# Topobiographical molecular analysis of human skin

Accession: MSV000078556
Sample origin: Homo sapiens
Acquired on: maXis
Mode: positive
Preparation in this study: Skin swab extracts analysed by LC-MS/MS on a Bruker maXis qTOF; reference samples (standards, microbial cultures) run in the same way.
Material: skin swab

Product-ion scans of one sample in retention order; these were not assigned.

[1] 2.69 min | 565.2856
565.284 <100.0>; 563.142 <14.7>; 556.801 <7.1>; 337.108 <6.9>; 365.128 <6.7>; 378.234 <5.8>; 555.301 <5.8>; 437.213 <5.6>; 120.078 <5.3>; 242.157 <5.3>; 470.253 <5.3>; 171.078 <5.1>; 229.118 <5.1>; 284.198 <5.1>; 309.164 <5.1>; 325.091 <5.1>; 513.314 <5.1>; 561.295 <5.1>; 219.103 <4.9>; 239.086 <4.9>; 265.107 <4.9>; 338.102 <4.9>

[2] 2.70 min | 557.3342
543.300 <100.0>; 442.268 <35.9>; 201.122 <24.6>; 544.307 <17.4>; 244.132 <15.4>; 314.205 <13.9>; 242.149 <13.6>; 414.271 <10.7>; 186.119 <10.1>; 181.050 <9.9>; 443.278 <9.6>; 173.129 <9.0>; 269.178 <7.8>; 514.518 <7.5>; 120.084 <7.2>; 121.082 <7.2>; 155.068 <7.2>; 209.096 <7.2>; 305.161 <7.2>; 554.245 <7.2>; 195.096 <6.7>; 197.106 <6.7>

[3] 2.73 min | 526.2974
526.292 <100.0>; 181.051 <13.0>; 281.133 <8.3>; 285.130 <8.1>; 185.085 <7.6>; 219.097 <6.5>; 475.268 <6.0>; 520.297 <6.0>; 286.128 <5.8>; 343.097 <5.6>; 402.089 <5.6>; 414.696 <5.6>; 428.222 <5.4>; 324.146 <5.1>; 399.255 <5.1>; 136.073 <4.9>; 175.067 <4.9>; 133.081 <4.7>; 279.126 <4.7>; 281.176 <4.7>; 336.109 <4.7>; 338.168 <4.7>

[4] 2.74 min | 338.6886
337.103 <100.0>; 337.165 <11.3>; 194.124 <6.8>; 271.106 <6.8>; 222.106 <6.5>; 185.092 <6.3>; 316.188 <6.3>; 114.053 <5.8>; 175.090 <5.8>; 216.099 <5.8>; 183.144 <5.5>; 275.145 <5.5>; 149.091 <5.3>; 282.187 <5.3>; 294.144 <5.3>; 297.025 <5.3>; 312.079 <5.3>; 135.082 <5.0>; 143.122 <5.0>; 185.138 <5.0>; 197.045 <5.0>; 265.136 <5.0>

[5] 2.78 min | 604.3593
604.353 <100.0>; 587.329 <98.9>; 588.336 <29.4>; 177.111 <19.3>; 110.072 <16.0>; 349.183 <15.2>; 365.133 <14.5>; 405.190 <14.1>; 261.108 <13.8>; 323.142 <13.0>; 291.120 <11.2>; 366.137 <11.2>; 411.220 <11.2>; 132.103 <10.8>; 589.335 <10.8>; 111.044 <10.4>; 263.149 <10.4>; 601.887 <10.0>; 115.056 <9.7>; 358.199 <9.7>; 354.184 <9.3>; 455.244 <9.3>

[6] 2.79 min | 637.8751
637.868 <100.0>; 185.164 <15.6>; 323.146 <14.3>; 133.086 <12.2>; 299.135 <11.2>; 365.120 <10.9>; 213.161 <10.6>; 173.127 <10.3>; 635.310 <10.0>; 372.215 <9.3>; 355.173 <8.4>; 530.299 <8.4>; 635.751 <8.4>; 342.190 <8.1>; 413.268 <8.1>; 552.045 <8.1>; 475.120 <7.8>; 372.184 <7.5>; 417.216 <7.5>; 457.285 <7.5>; 181.052 <7.2>; 211.102 <7.2>

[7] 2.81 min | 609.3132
609.310 <100.0>; 365.141 <13.5>; 295.156 <8.8>; 589.333 <8.3>; 296.152 <8.1>; 343.096 <7.2>; 582.630 <6.3>; 201.122 <5.6>; 534.662 <5.6>; 539.962 <5.6>; 606.240 <5.6>; 606.382 <5.6>; 264.095 <5.2>; 286.122 <5.2>; 344.180 <5.2>; 600.809 <5.2>; 601.306 <5.2>; 129.101 <5.0>; 245.055 <5.0>; 266.170 <5.0>; 357.661 <5.0>; 361.099 <5.0>

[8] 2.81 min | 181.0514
181.048 <100.0>; 171.065 <22.7>; 153.058 <11.5>; 127.048 <7.7>; 97.977 <7.4>; 110.037 <7.1>; 138.032 <7.1>; 141.031 <7.1>; 123.009 <6.8>; 137.060 <6.5>; 161.064 <6.5>; 123.079 <6.2>; 108.022 <5.9>; 109.081 <5.9>; 138.963 <5.9>; 119.052 <5.6>; 138.091 <5.6>; 155.060 <5.6>; 137.022 <5.3>; 141.960 <5.3>

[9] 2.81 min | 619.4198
502.128 <100.0>; 337.136 <94.4>; 491.290 <80.5>; 307.147 <72.2>; 136.077 <69.4>; 607.254 <69.4>; 614.137 <69.4>; 210.118 <66.7>; 478.737 <66.7>; 614.724 <66.7>; 135.084 <63.9>; 382.694 <61.1>; 495.331 <61.1>; 380.954 <58.4>; 181.044 <55.5>; 365.138 <55.5>; 533.964 <55.5>; 538.296 <55.5>; 574.300 <55.5>; 155.164 <52.8>; 157.102 <52.8>; 185.046 <52.8>

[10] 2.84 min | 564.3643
564.359 <100.0>; 547.333 <87.8>; 548.335 <35.4>; 133.085 <16.4>; 177.112 <13.6>; 221.134 <12.8>; 177.057 <10.0>; 309.185 <9.6>; 503.299 <9.6>; 397.245 <9.0>; 323.156 <8.5>; 365.139 <8.1>; 415.233 <8.1>; 222.141 <7.9>; 134.088 <7.7>; 147.070 <7.7>; 327.205 <7.5>; 249.110 <6.8>; 353.215 <6.6>; 396.471 <6.2>; 483.504 <6.2>; 510.503 <5.8>

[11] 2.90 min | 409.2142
247.084 <100.0>; 265.096 <32.1>; 131.040 <12.4>; 113.030 <11.3>; 175.068 <10.8>; 248.089 <10.8>; 193.075 <10.2>; 129.022 <9.9>; 132.042 <9.7>; 192.106 <7.5>; 315.107 <7.5>; 407.192 <7.5>; 397.711 <7.2>; 121.028 <6.9>; 149.047 <6.6>; 167.056 <6.6>; 239.100 <6.6>; 243.139 <6.6>; 249.122 <6.6>; 185.111 <6.4>; 246.080 <6.4>; 269.156 <6.4>

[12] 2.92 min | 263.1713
182.106 <100.0>; 183.106 <19.4>; 235.063 <17.0>; 227.167 <14.4>; 217.052 <13.8>; 131.034 <12.3>; 201.078 <11.1>; 219.090 <10.3>; 163.025 <7.6>; 170.125 <7.6>; 261.109 <7.3>; 134.030 <7.0>; 158.975 <7.0>; 214.154 <7.0>; 240.061 <7.0>; 111.010 <6.7>; 261.134 <6.7>; 118.039 <6.5>; 208.145 <6.5>; 240.085 <6.5>; 93.071 <6.2>; 107.068 <6.2>
